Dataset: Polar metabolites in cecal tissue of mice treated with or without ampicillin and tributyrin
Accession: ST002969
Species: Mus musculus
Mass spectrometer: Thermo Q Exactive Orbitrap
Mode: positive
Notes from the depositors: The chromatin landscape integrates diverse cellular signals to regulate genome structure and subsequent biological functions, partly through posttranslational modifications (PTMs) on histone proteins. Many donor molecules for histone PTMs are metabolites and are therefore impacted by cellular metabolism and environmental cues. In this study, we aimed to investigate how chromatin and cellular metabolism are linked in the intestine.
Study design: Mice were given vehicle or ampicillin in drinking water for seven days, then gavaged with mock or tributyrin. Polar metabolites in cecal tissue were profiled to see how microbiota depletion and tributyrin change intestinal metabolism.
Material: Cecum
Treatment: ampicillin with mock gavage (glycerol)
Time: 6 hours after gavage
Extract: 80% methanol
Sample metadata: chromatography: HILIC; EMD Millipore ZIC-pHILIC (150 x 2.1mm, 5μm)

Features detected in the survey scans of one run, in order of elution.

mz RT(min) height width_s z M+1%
214.930 18.98 1.2e5 16 - -
312.892 18.98 5.4e4 14 - -
58.065 18.98 4.8e4 16 - -
250.892 19.01 1.5e5 14 - -
212.915 19.01 1.3e5 16 - -
158.165 19.01 9.6e4 39 - -
252.907 19.01 9.6e4 14 - -
280.902 19.01 5.9e4 12 - -
130.969 19.04 7.1e4 10 - -
228.007 19.04 4.4e4 17 - -
72.982 19.11 1.3e5 21 - -
318.038 19.11 4.7e4 17 - -
198.957 19.14 5.0e5 21 - -
196.941 19.14 4.1e5 21 - -
158.964 19.14 3.5e5 21 - -
106.971 19.14 3.2e5 17 - -
236.933 19.14 3.2e5 27 - -
105.042 19.14 2.1e5 25 - -
264.928 19.14 2.0e5 25 - -
296.918 19.14 1.9e5 25 - -
226.951 19.14 1.6e5 23 - -
212.936 19.14 1.2e5 15 - -
274.910 19.14 1.0e5 33 - -
261.121 19.14 7.1e4 35 - -
332.916 19.14 6.1e4 31 - -
234.918 19.17 4.7e5 31 - -
318.900 19.17 1.4e5 37 - -
132.003 19.17 1.3e5 23 - -
302.905 19.17 1.0e5 33 - -
252.928 19.17 9.6e4 21 - -
101.107 19.17 8.4e4 141 - -
129.102 19.17 7.7e4 23 - -
126.055 19.17 6.7e4 19 - -
58.065 19.17 6.4e4 6 - -
380.900 19.17 6.0e4 31 - -
216.066 19.17 5.3e4 33 - -
280.923 19.17 4.8e4 25 - -
84.081 19.20 4.2e5 19 - -
169.095 19.20 1.6e5 15 - -
191.103 19.20 1.3e5 27 - -
191.077 19.20 1.1e5 17 - -
302.064 19.20 7.8e4 17 - -
316.188 19.20 5.9e4 29 - -
212.033 19.20 4.7e4 15 - -
155.127 19.23 5.4e5 17 - -
137.103 19.23 8.1e4 17 - -
304.921 19.23 7.5e4 33 - -
676.812 19.24 6.2e4 25 - -
189.135 19.27 1.2e5 17 - -
592.829 19.27 6.7e4 25 - -
476.857 19.27 4.5e4 29 - -
448.862 19.27 4.4e4 31 - -
698.794 19.27 4.3e4 25 - -
58.065 19.30 4.8e4 8 - -
654.830 19.30 6.6e4 25 1 11
508.847 19.30 5.6e4 29 1 8
738.812 19.30 4.9e4 25 - -
716.830 19.30 4.8e4 29 - -
156.063 19.33 5.9e4 25 - -
446.846 19.34 9.1e4 29 - -
570.847 19.34 7.7e4 29 1 8
632.848 19.34 4.9e4 29 - -
139.098 19.36 2.4e5 219 - -
126.055 19.36 6.5e4 8 - -
486.865 19.37 7.0e4 31 - -
70.065 19.40 1.1e5 19 - -
130.097 19.46 7.3e4 31 - -
90.055 19.49 4.8e5 23 - -
177.123 19.49 9.2e4 31 - -
146.165 19.49 9.1e4 385 - -
106.086 19.53 2.2e5 58 - -
72.982 19.53 1.5e5 29 - -
158.092 19.53 5.3e4 31 - -
70.065 19.56 1.4e5 8 - -
184.124 19.59 2.4e5 27 - -
386.207 19.59 1.7e5 22 - -
128.070 19.59 1.4e5 720 - -
219.109 19.59 1.3e5 26 - -
250.892 19.59 6.9e4 63 - -
219.083 19.62 9.3e4 20 - -
184.130 19.62 6.3e4 29 - -
58.065 19.62 6.1e4 16 - -
176.116 19.66 3.8e5 31 1 6
197.101 19.66 1.6e5 31 - -
252.163 19.66 7.4e4 22 - -
90.055 19.72 4.4e5 10 - -
62.982 19.72 1.7e5 167 - -
186.912 19.72 4.3e4 85 - -
164.930 19.75 2.1e5 119 - -
184.920 19.75 1.2e5 109 - -
213.075 19.75 7.7e4 22 - -
338.342 19.75 6.9e4 128 - -
58.065 19.75 6.7e4 8 - -
308.091 19.75 4.3e4 43 - -
118.061 19.85 1.9e5 34 - -
119.089 19.89 2.3e5 511 - -
70.065 19.89 7.7e4 30 - -
146.926 19.89 4.9e4 101 - -
180.904 20.02 1.1e5 184 - -
135.101 20.05 3.0e5 621 1 7
78.956 20.08 1.9e5 206 - -
89.060 20.08 6.4e4 657 - -
144.927 20.12 4.9e5 212 - -
126.055 20.15 7.6e4 202 - -
90.055 20.18 4.7e5 36 - -
250.051 20.22 4.5e5 427 1 9
160.901 20.22 1.4e5 300 - -
142.948 20.25 2.6e5 163 - -
158.922 20.38 8.8e4 190 - -
58.065 20.38 6.6e4 6 - -
90.055 20.41 4.6e5 16 - -
58.065 20.55 6.7e4 36 - -
100.039 20.61 9.5e4 484 - -
72.982 20.61 8.7e4 22 - -
72.982 20.78 8.4e4 20 - -
90.055 20.81 4.4e5 77 - -
132.077 20.91 1.6e5 142 - -
72.982 21.11 8.0e4 8 - -
58.065 21.24 6.9e4 40 - -
613.160 21.31 8.1e4 8 1 27
140.082 21.41 1.9e5 222 - -
232.040 21.41 4.3e4 425 - -
140.082 21.71 2.0e5 28 - -
72.982 21.74 7.9e4 30 - -
72.983 21.84 7.7e4 10 - -
72.983 22.00 6.5e4 8 - -
106.086 22.07 2.4e5 226 - -
253.122 22.10 5.1e4 457 - -
140.082 22.14 2.1e5 36 - -
58.065 22.14 5.9e4 28 - -
139.098 22.33 1.9e5 14 - -
72.982 22.33 8.2e4 32 - -
58.065 22.47 6.4e4 12 - -
257.933 22.60 4.7e4 22 - -
72.983 22.63 8.8e4 16 - -
189.173 22.76 5.4e4 48 - -
171.149 22.80 1.5e5 77 - -
232.165 22.80 7.5e4 34 - -
58.065 22.83 6.2e4 14 - -
72.983 22.90 9.3e4 14 - -
58.065 22.93 6.3e4 32 - -
209.069 23.03 4.5e4 390 - -
230.175 23.16 4.6e4 476 - -
72.983 23.19 8.4e4 16 - -
208.039 23.19 5.9e4 298 - -
126.055 23.36 7.5e4 18 - -
144.927 23.49 2.6e5 40 - -
72.983 23.49 8.2e4 10 - -
58.065 23.56 6.0e4 12 - -
139.098 23.63 2.1e5 197 - -
72.983 23.66 7.9e4 14 - -
58.065 23.66 5.4e4 6 - -
72.983 23.76 6.0e4 8 - -
58.065 23.76 5.2e4 6 - -
58.065 23.86 6.1e4 12 - -
75.055 23.96 4.4e4 545 - -
58.065 24.12 6.7e4 12 - -
58.065 24.25 6.3e4 16 - -
72.983 24.35 8.6e4 30 - -
124.059 24.42 6.8e4 607 - -
154.086 24.45 5.0e4 215 - -
76.076 24.49 5.4e4 519 - -
90.055 24.52 4.5e5 155 - -
192.062 24.55 7.2e4 364 - -
117.066 24.55 6.3e4 484 - -
220.935 24.55 4.6e4 364 - -
193.974 24.79 7.9e4 384 - -
213.148 24.79 4.4e4 340 - -
124.039 24.82 2.0e5 849 1 8
58.065 24.82 6.6e4 52 - -
185.023 24.82 4.4e4 268 - -
106.086 24.88 2.3e5 229 - -
125.986 24.88 1.3e5 362 - -
151.035 24.92 5.1e5 417 - -
167.013 24.92 3.8e5 400 - -
97.076 24.92 7.9e4 553 - -
72.983 24.92 7.9e4 20 - -
173.117 24.95 6.1e4 463 - -
103.050 25.02 4.9e4 406 - -
119.039 25.05 8.2e4 165 - -
96.044 25.08 1.1e5 496 - -
113.107 25.08 7.5e4 539 - -
169.046 25.08 5.2e4 294 - -
124.087 25.12 2.3e5 445 - -
84.056 25.12 1.9e5 500 - -
187.133 25.12 1.3e5 492 - -
153.033 25.12 8.3e4 364 - -
118.122 25.28 1.0e5 651 - -
146.044 25.32 5.9e4 268 - -
171.102 25.48 6.2e4 354 - -
80.024 25.51 4.8e4 509 - -
126.077 25.58 7.6e4 492 - -
109.076 25.58 6.6e4 539 - -
87.092 25.58 4.4e4 734 - -
141.102 25.65 4.5e4 290 - -
139.050 25.68 5.6e4 504 - -
204.159 25.75 7.6e4 340 - -
72.983 25.78 8.6e4 34 - -
126.037 25.81 5.6e4 189 - -
58.065 25.91 6.1e4 42 - -
